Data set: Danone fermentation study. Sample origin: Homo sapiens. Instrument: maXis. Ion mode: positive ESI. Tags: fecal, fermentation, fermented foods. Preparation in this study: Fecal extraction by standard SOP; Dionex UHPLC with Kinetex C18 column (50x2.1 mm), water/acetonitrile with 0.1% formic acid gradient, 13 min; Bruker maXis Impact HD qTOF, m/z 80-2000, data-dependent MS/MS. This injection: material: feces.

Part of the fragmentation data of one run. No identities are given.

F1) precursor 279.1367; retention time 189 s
81.0723 (14); 123.0410 (14); 125.1020 (10); 133.1047 (10); 137.1022 (13); 145.1048 (14); 181.1475 (10); 187.0795 (9); 196.0581 (16); 211.0764 (23); 223.0753 (11); 225.0849 (17); 233.0610 (10); 234.0985 (9); 237.0091 (9); 237.0939 (13); 243.0785 (12); 261.1201 (16); 262.1518 (10); 267.0906 (15); 270.1302 (10); 279.1355 (100)

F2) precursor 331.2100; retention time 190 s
79.0545 (2); 99.0512 (2); 105.0342 (7); 109.0633 (2); 129.0777 (2); 139.1173 (2); 149.0588 (43); 150.0624 (5); 180.0256 (2); 192.0592 (2); 247.0913 (2); 255.1147 (2); 277.0913 (2); 279.1862 (2); 280.1622 (2); 293.1387 (2); 295.1935 (3); 297.1294 (3); 301.1104 (2); 303.1450 (2); 329.1984 (10); 331.2097 (100)

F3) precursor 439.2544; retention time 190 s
82.0548 (11); 95.0517 (12); 130.1104 (11); 131.0892 (11); 133.0876 (19); 137.0954 (12); 144.0772 (22); 153.0573 (10); 181.0472 (23); 184.1086 (15); 195.1119 (11); 211.0231 (10); 221.1357 (27); 227.1227 (15); 228.1336 (11); 229.0724 (13); 233.0770 (100); 282.1335 (13); 323.1721 (14); 335.1179 (12); 437.1493 (29); 437.2534 (53)

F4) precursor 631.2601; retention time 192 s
155.0727 (9); 181.0490 (100); 182.0541 (8); 199.0594 (9); 211.1315 (5); 233.0765 (4); 235.1044 (4); 253.1366 (6); 271.1522 (11); 276.1175 (4); 289.1630 (17); 319.1583 (8); 321.1666 (4); 337.1028 (6); 343.1019 (34); 343.1667 (17); 344.1060 (4); 344.1751 (6); 385.1869 (4); 391.2129 (4); 479.0605 (4); 629.2169 (4)

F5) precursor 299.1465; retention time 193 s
96.0861 (7); 133.1041 (8); 137.0587 (15); 143.0410 (8); 143.0742 (9); 145.1010 (8); 166.0488 (9); 181.1005 (11); 205.1261 (12); 208.0776 (9); 209.1133 (8); 240.1215 (9); 241.1494 (13); 245.1771 (13); 257.0974 (8); 263.1223 (10); 274.1120 (8); 279.1307 (11); 281.1416 (12); 283.1501 (9); 297.1653 (20); 299.1447 (100)

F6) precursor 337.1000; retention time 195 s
126.0937 (1); 159.0533 (1); 210.0465 (1); 210.9737 (1); 221.0830 (1); 222.0461 (1); 229.1340 (1); 235.1002 (1); 247.0872 (1); 253.1005 (1); 257.1339 (2); 279.1220 (1); 285.1202 (1); 303.1359 (2); 304.1199 (1); 321.1747 (2); 323.2246 (1); 327.7269 (1); 335.1391 (1); 335.1849 (13); 335.2320 (1); 337.1045 (100)

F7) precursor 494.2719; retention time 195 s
89.0608 (6); 113.0569 (7); 125.0214 (6); 133.0863 (14); 156.8840 (7); 166.0866 (6); 175.1041 (6); 184.0739 (9); 188.1060 (7); 209.0513 (8); 234.9681 (6); 238.1532 (7); 239.1050 (7); 273.1537 (6); 375.1484 (6); 396.6687 (6); 417.2411 (6); 461.2158 (8); 469.2082 (6); 491.2609 (16); 492.2874 (13); 494.2711 (100)

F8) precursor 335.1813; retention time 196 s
133.1062 (3); 138.0635 (2); 149.0587 (6); 150.0635 (8); 167.0650 (3); 191.1216 (4); 195.0977 (3); 202.1732 (3); 215.0270 (3); 215.0845 (4); 224.0490 (3); 243.1109 (5); 257.1292 (18); 258.1296 (3); 275.1347 (3); 285.1257 (24); 303.1325 (31); 304.1134 (3); 304.1376 (9); 317.1720 (3); 333.1614 (10); 335.1810 (100)

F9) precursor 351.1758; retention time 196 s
108.0896 (4); 123.0399 (6); 167.0634 (4); 175.0722 (4); 203.1276 (6); 221.9090 (4); 231.0603 (4); 235.0606 (4); 235.0940 (50); 236.0972 (6); 261.1768 (4); 274.1041 (6); 275.1207 (4); 277.1119 (7); 277.2144 (4); 278.1083 (10); 293.1337 (18); 326.1844 (6); 333.2072 (11); 349.1602 (19); 349.1881 (15); 351.1808 (100)

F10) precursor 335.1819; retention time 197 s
100.0779 (4); 105.0324 (3); 149.0608 (5); 150.0628 (7); 155.0537 (3); 160.9894 (5); 177.0918 (6); 181.0429 (4); 184.1581 (3); 191.0843 (3); 194.1256 (3); 212.1096 (3); 215.0808 (3); 230.0932 (5); 237.1310 (3); 257.1279 (6); 271.1452 (3); 276.0984 (3); 285.1235 (15); 303.1317 (13); 333.1683 (16); 335.1806 (100)

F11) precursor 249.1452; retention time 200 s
91.0497 (2); 107.0479 (2); 116.1140 (3); 129.0561 (2); 133.0666 (2); 133.0988 (2); 150.0678 (2); 152.0395 (3); 152.0898 (2); 162.0368 (2); 168.9792 (3); 170.0986 (2); 170.9660 (2); 173.0553 (2); 175.1077 (2); 178.0613 (3); 190.0418 (2); 192.0878 (4); 195.1369 (2); 212.0873 (2); 214.0655 (2); 249.1462 (100)

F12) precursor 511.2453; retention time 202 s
133.1009 (12); 137.0565 (11); 166.0854 (15); 204.1830 (11); 225.1077 (15); 270.1829 (12); 294.1384 (15); 314.1359 (15); 328.1514 (15); 353.1270 (15); 354.6567 (16); 379.1584 (13); 386.1518 (17); 387.1638 (12); 388.1746 (29); 492.6949 (11); 495.2531 (15); 499.7704 (11); 508.2281 (11); 509.1712 (17); 509.2851 (33); 511.2463 (100)

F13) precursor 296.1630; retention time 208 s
83.0847 (28); 105.0716 (12); 110.0583 (16); 124.0768 (100); 125.0832 (56); 126.0906 (95); 133.1024 (14); 136.0774 (18); 164.0695 (33); 173.0940 (18); 191.0945 (13); 209.1092 (11); 210.1140 (16); 211.1245 (73); 212.1259 (17); 223.1197 (15); 239.1500 (11); 269.1325 (13); 270.1316 (13); 283.1479 (20); 285.1604 (55); 296.1620 (81)

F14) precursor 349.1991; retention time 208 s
95.0813 (5); 97.1021 (4); 115.0777 (5); 147.0790 (5); 151.0403 (4); 153.0836 (6); 171.1221 (4); 183.0306 (5); 191.0347 (5); 195.1022 (5); 229.0854 (5); 257.1306 (20); 262.1082 (5); 289.1446 (5); 303.1302 (4); 306.0863 (4); 313.1695 (11); 333.1039 (4); 347.1410 (5); 347.1881 (24); 347.2620 (15); 349.1962 (100)

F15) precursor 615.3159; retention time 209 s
89.0622 (5); 142.0906 (7); 146.0578 (7); 148.0728 (6); 202.0871 (6); 228.1078 (6); 303.1208 (11); 305.1341 (5); 315.1679 (9); 321.1564 (10); 325.1536 (21); 337.1059 (12); 365.1462 (14); 366.1543 (20); 367.1606 (13); 399.1271 (6); 490.2357 (17); 491.2314 (14); 492.2395 (6); 594.3329 (6); 613.3140 (33); 615.3185 (100)

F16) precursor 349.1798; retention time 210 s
149.0613 (8); 159.1095 (10); 191.0568 (11); 200.0909 (15); 211.1331 (15); 212.1057 (10); 213.0815 (12); 229.1332 (26); 231.0574 (9); 243.1098 (16); 257.1273 (100); 258.1326 (10); 259.1342 (8); 301.1212 (8); 303.1311 (70); 304.1375 (23); 305.1718 (12); 313.1519 (12); 333.1635 (9); 333.2037 (8); 347.1807 (20); 347.2527 (12)

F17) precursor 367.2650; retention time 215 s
97.0619 (6); 132.0900 (4); 135.0827 (6); 151.0746 (5); 169.0816 (4); 179.1786 (4); 195.0968 (10); 197.0800 (5); 220.0700 (4); 227.0835 (4); 229.0759 (4); 229.1214 (4); 233.1751 (4); 249.1469 (12); 262.1143 (4); 267.1613 (5); 308.0141 (5); 332.2199 (5); 351.1985 (5); 365.1355 (100); 365.1923 (38); 367.2697 (6)

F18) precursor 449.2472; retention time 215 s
123.0811 (11); 147.0865 (6); 153.0931 (5); 167.0727 (6); 245.1383 (6); 246.1351 (6); 252.0883 (7); 269.1382 (7); 273.2222 (8); 291.1727 (5); 333.1423 (5); 366.1422 (5); 408.0969 (5); 411.0796 (5); 413.2171 (7); 429.2108 (6); 430.3313 (100); 431.1958 (5); 431.3333 (34); 447.2056 (15); 447.2289 (16); 449.2466 (44)

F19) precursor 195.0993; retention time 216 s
95.0501 (7); 105.0347 (8); 107.0480 (5); 109.0633 (6); 116.9697 (6); 118.9685 (7); 133.1023 (6); 135.0452 (16); 135.0639 (6); 135.1044 (6); 136.0425 (6); 137.0551 (10); 142.9889 (5); 151.0054 (8); 154.9434 (5); 155.0606 (6); 170.9565 (7); 172.9534 (6); 173.0094 (9); 177.1190 (8); 188.9911 (10); 195.0971 (100)

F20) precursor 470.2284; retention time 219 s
107.0875 (6); 125.0982 (8); 162.0910 (6); 166.0901 (8); 215.0276 (8); 215.1797 (6); 250.0995 (7); 273.0319 (7); 293.2053 (7); 299.1478 (7); 310.1412 (8); 311.2208 (8); 317.1536 (12); 318.1545 (7); 334.1570 (6); 345.1430 (100); 346.1478 (23); 363.6555 (8); 467.2270 (15); 467.2546 (10); 467.6881 (7); 468.2238 (8)

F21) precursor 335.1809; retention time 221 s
86.0540 (2); 105.0336 (3); 119.0475 (2); 145.1010 (2); 149.0605 (11); 150.0680 (2); 155.1037 (4); 160.9948 (2); 173.0524 (3); 178.0546 (2); 180.0639 (2); 208.0931 (4); 233.1268 (2); 251.0918 (2); 268.0222 (2); 288.2029 (2); 292.0705 (2); 294.1649 (3); 317.2065 (2); 324.1163 (3); 333.1760 (6); 335.1817 (100)

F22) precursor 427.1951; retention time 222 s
125.0972 (9); 134.1050 (6); 167.0730 (6); 183.0373 (6); 183.1093 (8); 187.1484 (6); 197.0735 (8); 209.0803 (9); 219.1100 (6); 222.1408 (6); 244.0907 (8); 248.0550 (8); 251.1277 (6); 258.1285 (7); 272.1615 (6); 365.1465 (7); 388.1539 (6); 399.1583 (8); 425.1715 (6); 425.2135 (18); 425.2567 (18); 427.1911 (100)

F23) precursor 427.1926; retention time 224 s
99.0414 (9); 114.0681 (5); 120.9724 (7); 133.0937 (5); 148.0480 (5); 197.0913 (6); 209.0785 (12); 223.1409 (7); 265.1095 (7); 271.2028 (6); 281.1442 (6); 291.1141 (8); 294.9364 (6); 303.2686 (5); 366.9800 (6); 380.2108 (5); 391.1554 (6); 402.2801 (7); 407.1777 (5); 424.7534 (8); 425.2088 (44); 427.1970 (100)

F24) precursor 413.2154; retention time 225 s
137.0967 (6); 139.0744 (8); 154.1240 (6); 163.1084 (6); 171.1103 (7); 193.0869 (8); 198.0842 (11); 207.1404 (6); 223.1449 (7); 225.1030 (5); 279.1237 (6); 286.0588 (6); 286.0955 (6); 327.1389 (5); 363.0651 (6); 377.2327 (6); 396.2815 (7); 397.2342 (6); 411.1581 (16); 411.1918 (18); 411.2662 (14); 413.2137 (100)

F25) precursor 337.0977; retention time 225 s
95.0844 (4); 145.0725 (4); 151.0754 (4); 163.1115 (7); 171.1146 (6); 184.2184 (8); 189.0628 (5); 195.1148 (4); 203.0549 (4); 206.1252 (4); 218.0257 (4); 222.9801 (5); 229.1603 (5); 239.1432 (4); 243.1137 (6); 256.9433 (6); 259.1696 (4); 289.1376 (4); 289.2145 (4); 319.2017 (5); 335.1459 (7); 335.1821 (100)

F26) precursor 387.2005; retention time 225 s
97.0636 (10); 125.0610 (21); 125.0956 (12); 135.0573 (10); 143.0679 (16); 176.1209 (11); 189.1104 (12); 193.0635 (11); 199.1034 (13); 223.1088 (16); 227.1292 (21); 271.1326 (12); 279.1527 (10); 291.1089 (11); 317.2159 (17); 353.2426 (13); 358.2367 (11); 369.1796 (18); 371.1934 (15); 385.1754 (30); 385.2188 (27); 387.2031 (100)

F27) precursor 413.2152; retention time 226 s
95.0877 (4); 125.0916 (6); 141.0870 (5); 151.0340 (5); 176.1130 (4); 184.1026 (5); 189.0920 (4); 189.1085 (4); 206.1553 (5); 209.1142 (7); 238.1493 (4); 239.1194 (7); 251.0588 (4); 274.1732 (4); 281.1378 (4); 297.2210 (4); 332.0846 (4); 381.1675 (4); 394.2015 (5); 400.4284 (4); 411.1874 (11); 413.2146 (100)

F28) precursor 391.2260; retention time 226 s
97.0685 (10); 97.1023 (11); 105.0342 (10); 143.0873 (20); 149.0618 (10); 157.0842 (12); 165.0887 (11); 171.1025 (14); 175.0983 (32); 179.0733 (11); 189.1063 (18); 213.1108 (41); 217.1418 (20); 231.1232 (22); 335.1865 (13); 338.1103 (14); 355.2138 (38); 372.1656 (10); 373.2233 (100); 374.2272 (29); 389.1928 (90); 389.2436 (17)

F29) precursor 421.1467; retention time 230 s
99.0419 (2); 149.0224 (2); 180.9916 (2); 203.0661 (2); 219.0497 (2); 219.1027 (1); 229.1483 (3); 251.1181 (2); 265.0896 (2); 267.1572 (2); 269.1762 (4); 277.2177 (1); 289.1466 (2); 299.9230 (1); 339.6819 (2); 385.2457 (2); 401.2279 (1); 403.2649 (2); 419.1664 (4); 419.1992 (7); 419.2394 (16); 421.1461 (100)

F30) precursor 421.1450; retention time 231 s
131.0857 (13); 147.1142 (8); 161.1353 (8); 187.1219 (9); 193.0824 (11); 201.8729 (8); 209.0546 (9); 227.1388 (9); 229.1396 (11); 237.0551 (9); 251.1474 (11); 273.1862 (8); 275.2025 (12); 293.2037 (9); 295.1469 (8); 351.1984 (8); 351.2547 (9); 361.1497 (9); 385.1147 (8); 419.1750 (18); 419.2373 (42); 421.1499 (100)

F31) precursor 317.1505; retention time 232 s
105.0344 (14); 106.0369 (4); 125.0949 (3); 149.0597 (100); 149.1071 (3); 150.0629 (24); 170.8663 (3); 177.0929 (3); 186.0796 (3); 195.1216 (3); 199.0914 (3); 212.1996 (6); 229.1344 (9); 237.2237 (3); 255.1675 (3); 257.1253 (8); 271.1465 (4); 274.0738 (3); 281.1683 (3); 289.1623 (4); 300.1335 (3); 315.1514 (5)

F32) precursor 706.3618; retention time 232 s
158.9918 (9); 163.9917 (9); 203.0802 (10); 293.1845 (11); 327.1861 (11); 351.1957 (14); 365.1349 (44); 367.2152 (10); 389.1926 (21); 398.1850 (12); 446.0974 (13); 458.2115 (100); 459.2122 (50); 460.2035 (12); 538.2699 (10); 582.3010 (10); 584.2852 (10); 585.3173 (14); 652.5038 (10); 669.2664 (11); 703.3141 (12); 706.3520 (63)

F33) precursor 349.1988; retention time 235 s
87.0427 (2); 139.0765 (2); 149.0607 (2); 185.1180 (2); 189.1096 (2); 197.1563 (3); 203.1085 (3); 209.1133 (3); 231.0510 (2); 233.1900 (2); 251.1217 (5); 257.0379 (2); 261.1489 (2); 278.8863 (2); 295.2148 (2); 329.1700 (2); 329.8091 (2); 333.2246 (3); 339.1628 (3); 347.1386 (3); 347.1800 (6); 349.1983 (100)

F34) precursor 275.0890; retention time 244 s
76.9241 (8); 79.0534 (11); 97.1041 (6); 107.0492 (8); 107.0747 (7); 128.0763 (11); 147.0799 (11); 149.0569 (7); 157.0893 (8); 161.0948 (8); 177.0847 (8); 196.0403 (8); 229.0726 (7); 229.1828 (7); 237.1157 (8); 238.0637 (9); 243.1765 (7); 244.0889 (9); 257.1571 (9); 263.1028 (12); 264.1620 (7); 275.0865 (100)

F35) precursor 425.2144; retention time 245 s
123.1201 (4); 143.1032 (3); 153.1248 (3); 180.0093 (3); 185.0999 (3); 191.0522 (3); 219.0991 (4); 229.0939 (4); 254.1895 (4); 263.0937 (6); 273.0772 (3); 327.1239 (3); 343.1971 (3); 349.1514 (4); 358.1487 (4); 371.2617 (4); 405.2135 (4); 407.2014 (6); 423.1995 (11); 423.2368 (15); 423.2842 (6); 425.2138 (100)

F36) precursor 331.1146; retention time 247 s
95.0511 (5); 105.0368 (8); 111.0798 (5); 113.0884 (5); 117.0686 (4); 133.0665 (4); 141.0899 (9); 149.0600 (100); 161.0981 (4); 171.0013 (5); 172.1176 (5); 199.0726 (4); 210.0821 (5); 279.1642 (5); 287.2019 (4); 293.2112 (13); 295.2140 (5); 310.0873 (5); 311.1942 (5); 329.1283 (5); 329.1792 (9); 331.1170 (91)

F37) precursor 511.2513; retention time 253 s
81.0709 (3); 124.0774 (3); 133.1006 (5); 143.1058 (3); 177.0687 (4); 195.1690 (3); 228.1391 (3); 233.0759 (4); 246.1304 (4); 248.1347 (5); 249.0888 (3); 267.1180 (11); 267.1512 (5); 294.2122 (4); 323.1454 (4); 333.2081 (3); 424.6576 (4); 508.3228 (3); 509.2033 (6); 509.2802 (13); 509.3348 (4); 511.2505 (100)

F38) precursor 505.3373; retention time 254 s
95.0183 (3); 111.0511 (2); 131.0562 (3); 135.1204 (2); 161.0555 (3); 163.1170 (4); 201.1074 (2); 227.1248 (4); 291.1663 (4); 315.1900 (2); 407.1988 (2); 449.2938 (3); 453.2547 (7); 467.3026 (3); 471.2458 (3); 471.2657 (4); 485.2665 (4); 487.2241 (3); 502.2845 (3); 503.2282 (6); 503.2819 (8); 505.3376 (100)

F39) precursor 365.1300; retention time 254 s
99.0436 (27); 109.0294 (28); 111.0396 (21); 123.0817 (24); 124.9817 (20); 137.0606 (28); 153.1246 (23); 166.0202 (31); 189.1035 (33); 193.0835 (22); 207.0777 (27); 210.0858 (26); 251.8723 (25); 305.2162 (20); 315.6708 (20); 327.1200 (20); 345.1254 (32); 345.2009 (24); 345.2671 (23); 347.1800 (25); 363.1724 (59); 363.2162 (100)

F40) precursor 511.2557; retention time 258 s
125.1026 (7); 159.0091 (7); 184.1148 (8); 191.0664 (6); 210.0949 (6); 227.1393 (6); 244.9881 (7); 258.1640 (6); 265.1833 (7); 267.1261 (7); 307.1888 (7); 309.2596 (6); 318.1949 (7); 325.1964 (6); 425.1165 (7); 490.3826 (7); 508.2289 (8); 508.2676 (6); 509.1953 (20); 509.2700 (12); 509.3028 (20); 511.2537 (100)

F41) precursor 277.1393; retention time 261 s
95.0515 (5); 95.0868 (7); 109.0817 (6); 111.0825 (7); 121.0846 (6); 133.0999 (5); 139.0420 (6); 142.0787 (6); 163.1133 (5); 169.0958 (7); 181.1264 (8); 181.1665 (12); 186.0431 (7); 210.1123 (8); 223.0915 (6); 233.1923 (6); 259.2112 (6); 261.1901 (15); 262.0956 (7); 265.0833 (7); 275.1605 (6); 277.1411 (100)

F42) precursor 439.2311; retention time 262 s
121.0994 (9); 124.0583 (6); 124.0742 (12); 141.0637 (14); 142.0754 (7); 148.0786 (10); 161.1294 (7); 167.0714 (12); 175.1146 (9); 185.0941 (7); 203.1039 (7); 210.9534 (8); 308.1736 (7); 337.2681 (8); 340.1821 (7); 404.2111 (11); 413.1909 (8); 422.2922 (10); 437.1998 (12); 437.2570 (32); 437.2973 (40); 439.2326 (100)

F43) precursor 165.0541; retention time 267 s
105.0234 (6); 121.0291 (30); 165.0568 (100)

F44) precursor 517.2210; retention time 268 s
109.1011 (6); 120.0783 (7); 121.0665 (7); 142.9388 (100); 156.0793 (7); 171.1157 (13); 173.1111 (8); 246.1209 (7); 364.3171 (7); 403.2056 (9); 437.2658 (8); 446.6731 (7); 457.3011 (6); 480.2731 (7); 480.2973 (9); 481.2564 (8); 498.2835 (12); 499.2807 (6); 514.3612 (8); 515.2061 (10); 515.2533 (16); 517.2250 (50)

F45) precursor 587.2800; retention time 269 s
136.0595 (11); 171.1196 (11); 189.1050 (11); 233.0739 (11); 283.1699 (11); 299.1350 (58); 300.1406 (29); 337.1092 (12); 338.1319 (11); 349.2143 (12); 367.1615 (18); 383.1882 (11); 431.2005 (11); 432.1812 (13); 444.5012 (11); 524.2108 (19); 584.2343 (25); 584.2986 (13); 584.3549 (13); 585.2939 (29); 585.3417 (17); 587.2874 (100)

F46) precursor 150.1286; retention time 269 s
103.8798 (1); 105.0336 (12); 106.0403 (2); 107.0863 (2); 135.1051 (9); 150.1278 (100)

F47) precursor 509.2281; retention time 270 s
109.0668 (5); 109.1022 (4); 151.0404 (6); 161.0639 (4); 165.0890 (4); 175.1490 (5); 212.0729 (7); 215.1156 (5); 241.1071 (4); 263.0979 (4); 273.1327 (5); 299.1435 (15); 303.1608 (4); 366.1423 (5); 473.1700 (5); 489.2999 (5); 490.2861 (4); 491.2312 (4); 506.2832 (4); 507.2440 (18); 507.2881 (17); 509.2304 (100)

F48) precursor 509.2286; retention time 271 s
83.0402 (10); 127.0402 (8); 140.0666 (8); 192.1149 (8); 212.0797 (7); 229.1340 (13); 241.1306 (9); 287.1400 (10); 299.1353 (13); 300.1391 (9); 301.1517 (10); 321.1537 (8); 349.1567 (9); 413.3552 (7); 449.1979 (9); 489.2519 (12); 499.3100 (9); 503.1633 (7); 506.2769 (7); 507.2562 (16); 507.3024 (17); 509.2312 (100)

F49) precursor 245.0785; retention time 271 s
105.0340 (9); 149.0558 (5); 171.0813 (5); 175.9592 (8); 185.1008 (10); 190.0915 (7); 217.0839 (8); 227.1593 (5); 228.0918 (11); 233.0817 (10); 235.1057 (8); 243.2865 (5); 245.0764 (100)

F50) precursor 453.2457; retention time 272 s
101.0550 (7); 149.1021 (13); 157.1056 (6); 169.0197 (8); 203.1060 (11); 212.1994 (7); 232.1364 (9); 241.1463 (9); 269.9027 (7); 277.1541 (9); 278.1183 (8); 289.1736 (6); 293.2077 (7); 310.0276 (7); 313.0932 (7); 324.9306 (7); 411.1665 (8); 415.2939 (8); 451.2296 (18); 451.2678 (30); 451.3514 (7); 453.2423 (100)

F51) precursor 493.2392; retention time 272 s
123.0816 (7); 144.0680 (6); 159.1143 (7); 185.0967 (6); 209.0798 (7); 233.1171 (6); 235.1232 (8); 241.0746 (7); 249.1097 (11); 267.1200 (8); 273.1437 (6); 305.1342 (6); 305.1772 (8); 336.1560 (6); 351.1453 (7); 357.2803 (6); 441.3362 (10); 477.2854 (6); 491.2055 (10); 491.2610 (17); 491.3020 (9); 493.2418 (100)

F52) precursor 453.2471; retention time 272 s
121.1000 (6); 123.0787 (8); 135.1207 (5); 168.0784 (6); 227.1297 (8); 233.0793 (8); 243.1348 (4); 261.0977 (4); 269.0809 (6); 287.0616 (5); 321.1806 (4); 334.8935 (4); 335.2304 (5); 343.1383 (4); 373.2397 (5); 375.1546 (4); 388.9853 (5); 415.2408 (5); 422.1826 (5); 451.1957 (4); 451.2401 (19); 453.2451 (100)

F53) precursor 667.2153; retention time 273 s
137.0611 (4); 143.1055 (4); 190.1122 (7); 259.0945 (6); 335.1469 (4); 335.1809 (25); 335.2106 (14); 336.1869 (9); 337.1042 (98); 338.1046 (18); 353.0287 (4); 353.0997 (100); 353.2240 (6); 354.1004 (26); 378.1454 (5); 424.2459 (4); 513.6186 (4); 609.2611 (6); 664.3049 (5); 664.3890 (4); 665.2621 (5); 665.3883 (8)

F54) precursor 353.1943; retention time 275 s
96.0890 (5); 107.0813 (10); 114.1006 (5); 139.0745 (5); 153.0556 (5); 164.9878 (5); 167.1090 (6); 181.1650 (5); 190.0880 (5); 198.1189 (7); 205.0196 (5); 218.1286 (5); 243.0977 (6); 249.1539 (8); 263.1165 (5); 293.1344 (5); 313.1576 (7); 330.7391 (6); 336.2559 (7); 351.1726 (11); 351.2132 (41); 353.1961 (100)

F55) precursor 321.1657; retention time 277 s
80.0500 (12); 81.0546 (7); 115.0518 (7); 135.0421 (8); 145.0845 (8); 150.9645 (8); 151.0848 (7); 161.0855 (9); 161.1355 (9); 165.0919 (7); 179.1031 (8); 209.0608 (10); 214.9741 (7); 218.2508 (13); 233.0276 (9); 241.0714 (8); 257.2220 (8); 301.1864 (7); 305.0920 (8); 305.2048 (8); 319.1925 (13); 321.1643 (100)

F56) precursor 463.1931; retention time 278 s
85.0634 (4); 99.0830 (7); 147.1144 (5); 234.1039 (4); 241.0977 (5); 247.1469 (5); 254.1524 (6); 270.1915 (7); 273.1651 (6); 294.2476 (4); 308.1658 (6); 322.1643 (5); 337.1118 (7); 347.1144 (5); 390.8203 (4); 421.2445 (5); 442.2356 (5); 460.2707 (6); 461.2156 (7); 461.2466 (9); 461.2950 (8); 463.1929 (100)

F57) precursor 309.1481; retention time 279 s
105.0715 (8); 131.0484 (8); 137.0586 (29); 145.0615 (11); 147.0457 (11); 159.0453 (9); 161.0647 (12); 162.0664 (29); 178.0775 (10); 179.0643 (12); 191.1051 (13); 213.0933 (10); 215.0820 (11); 229.0841 (9); 235.0756 (24); 249.1220 (10); 277.1232 (16); 287.0537 (12); 289.1477 (11); 289.1851 (14); 307.1872 (22); 309.1451 (100)

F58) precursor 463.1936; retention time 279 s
97.0637 (7); 121.1020 (6); 132.0838 (6); 166.9558 (6); 171.1034 (6); 211.1406 (6); 221.0910 (8); 233.0755 (8); 241.1371 (7); 250.1540 (6); 259.1585 (7); 265.0916 (10); 313.2270 (7); 365.1873 (6); 401.0802 (6); 407.2470 (6); 443.2696 (7); 447.3171 (8); 460.1991 (8); 460.2508 (10); 461.2581 (29); 463.1948 (100)

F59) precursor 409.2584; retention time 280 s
90.9782 (4); 108.0514 (5); 135.0471 (4); 149.0295 (4); 156.1041 (4); 175.1192 (3); 195.0728 (4); 201.1177 (4); 205.0838 (3); 207.0968 (4); 217.0890 (4); 221.1042 (6); 224.8312 (4); 236.1128 (4); 270.1430 (3); 313.1535 (3); 333.1769 (4); 350.1781 (4); 391.2125 (5); 393.2670 (5); 407.2428 (16); 409.2554 (100)

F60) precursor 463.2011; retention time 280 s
133.0639 (9); 135.1189 (8); 149.0583 (9); 162.1395 (8); 199.1443 (14); 226.1263 (8); 245.1353 (10); 255.1559 (15); 256.1571 (12); 263.1469 (11); 304.1281 (8); 308.1926 (11); 351.1716 (10); 371.2549 (13); 404.1131 (9); 425.2518 (20); 443.2668 (18); 453.1903 (9); 460.2727 (9); 461.2635 (22); 461.3155 (22); 463.1966 (100)

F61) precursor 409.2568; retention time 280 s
105.0323 (4); 123.0436 (6); 135.0795 (4); 147.0820 (5); 165.1356 (5); 227.1322 (6); 231.1012 (5); 251.1257 (6); 266.1928 (5); 319.6866 (4); 337.1282 (4); 339.0842 (7); 350.0326 (5); 353.2126 (5); 364.1615 (6); 387.1800 (5); 391.1950 (5); 393.2341 (5); 400.7798 (7); 407.2040 (23); 407.2379 (7); 409.2570 (100)

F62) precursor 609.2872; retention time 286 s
151.9717 (9); 167.0749 (10); 242.1384 (9); 243.1643 (9); 245.1328 (10); 293.1722 (25); 297.2159 (9); 307.1523 (9); 337.1045 (42); 346.8409 (9); 365.1396 (9); 376.6705 (9); 399.2506 (10); 409.1892 (9); 415.1374 (9); 422.1856 (9); 435.1871 (17); 507.2132 (11); 589.2679 (10); 606.3439 (13); 607.3169 (43); 609.2930 (100)

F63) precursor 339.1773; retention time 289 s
119.0519 (1); 119.0863 (1); 121.1043 (1); 137.0608 (1); 145.0280 (1); 147.0441 (5); 149.0629 (1); 177.0555 (3); 178.0637 (2); 189.0536 (2); 211.0953 (3); 223.0755 (3); 233.1159 (1); 251.1181 (1); 255.1035 (3); 256.1028 (2); 321.1758 (1); 337.1049 (100); 337.1897 (3); 337.2291 (1); 339.1806 (14)
